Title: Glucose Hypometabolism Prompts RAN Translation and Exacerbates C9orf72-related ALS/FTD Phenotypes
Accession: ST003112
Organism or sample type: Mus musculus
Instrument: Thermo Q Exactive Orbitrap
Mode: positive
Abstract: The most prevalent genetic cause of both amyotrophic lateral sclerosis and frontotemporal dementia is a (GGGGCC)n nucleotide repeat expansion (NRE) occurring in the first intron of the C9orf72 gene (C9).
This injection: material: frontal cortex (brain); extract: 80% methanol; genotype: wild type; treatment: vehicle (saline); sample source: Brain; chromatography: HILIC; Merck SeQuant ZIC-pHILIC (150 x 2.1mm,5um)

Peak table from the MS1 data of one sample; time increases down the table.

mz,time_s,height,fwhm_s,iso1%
251.107,370,5.3e4,10,-
272.099,370,4.6e4,10,-
244.132,370,4.3e4,19,-
308.153,370,3.8e4,6,-
207.158,370,3.3e4,56,-
200.044,370,2.8e4,5,-
224.185,370,2.4e4,55,-
202.179,370,2.4e4,22,-
238.143,370,2.3e4,23,-
159.099,370,2.3e4,35,-
170.092,370,1.8e4,33,-
259.164,371,2.6e5,9,13
88.075,371,2.4e5,13,-
202.991,371,9.1e4,19,-
201.051,371,7.7e4,15,-
101.071,371,7.5e4,86,-
119.035,371,7.3e4,5,-
231.169,371,6.7e4,14,-
219.133,371,6.2e4,23,-
224.113,371,4.9e4,8,-
209.101,371,4.7e4,8,-
247.095,371,4.2e4,49,-
97.039,371,3.7e4,71,-
260.159,371,2.7e4,13,-
134.060,371,2.4e4,65,-
154.072,372,3.4e5,14,7
160.024,372,2.4e5,15,-
180.101,372,1.2e5,21,-
186.123,372,1.1e5,90,-
276.039,372,6.7e4,17,-
160.061,372,6.2e4,11,-
142.086,372,5.9e4,51,-
274.080,372,3.9e4,8,-
152.081,372,3.3e4,76,-
226.128,372,3.1e4,6,-
170.117,372,2.2e4,5,-
182.103,372,2.1e4,8,-
164.106,374,2.0e5,19,-
99.055,374,1.3e5,13,-
296.062,374,1.2e5,11,-
339.029,374,8.1e4,14,-
252.144,374,7.4e4,13,-
371.051,374,6.6e4,13,-
146.153,374,5.8e4,32,-
117.065,374,3.4e4,30,-
370.114,374,3.3e4,13,-
230.230,374,2.7e4,41,-
758.217,374,1.9e4,8,-
196.101,375,1.1e5,21,-
159.020,375,1.0e5,17,-
175.998,375,6.5e4,15,-
140.001,375,6.4e4,74,-
231.083,375,4.9e4,6,-
265.176,375,2.8e4,47,-
200.044,375,2.7e4,14,-
127.061,375,2.4e4,9,-
323.159,375,2.4e4,6,-
179.069,375,2.1e4,13,-
260.062,375,1.8e4,6,-
209.128,375,1.8e4,16,-
74.096,376,3.3e5,36,-
102.066,376,1.9e5,5,-
317.047,376,1.6e5,10,-
222.035,376,1.4e5,15,-
222.148,376,8.3e4,44,-
295.047,376,5.6e4,13,-
137.031,376,4.4e4,13,-
453.084,376,4.0e4,9,-
109.076,376,3.4e4,75,-
133.076,376,2.4e4,51,-
567.140,376,2.3e4,9,-
354.283,376,2.3e4,27,-
685.200,376,2.2e4,23,-
183.112,376,2.0e4,55,-
355.002,376,2.0e4,8,-
147.055,376,1.8e4,31,-
196.983,377,1.3e5,14,-
208.132,377,9.8e4,38,-
224.037,377,3.7e4,6,-
137.029,377,3.2e4,10,-
111.091,377,2.7e4,13,-
189.101,377,2.7e4,21,-
355.073,377,2.1e4,8,-
195.148,377,2.0e4,35,-
127.122,379,1.1e5,16,-
279.067,379,3.9e4,9,-
317.015,379,2.9e4,13,-
165.137,379,1.8e4,27,-
393.032,379,1.8e4,8,-
178.086,380,4.9e4,13,-
364.135,380,2.9e4,12,-
392.096,380,2.4e4,17,-
131.117,380,2.2e4,53,-
392.286,380,1.9e4,24,-
165.102,381,1.5e5,22,12
186.091,383,5.2e4,26,-
137.065,383,4.6e4,34,-
286.150,383,3.9e4,17,-
218.965,383,3.1e4,14,-
123.099,383,3.0e4,27,-
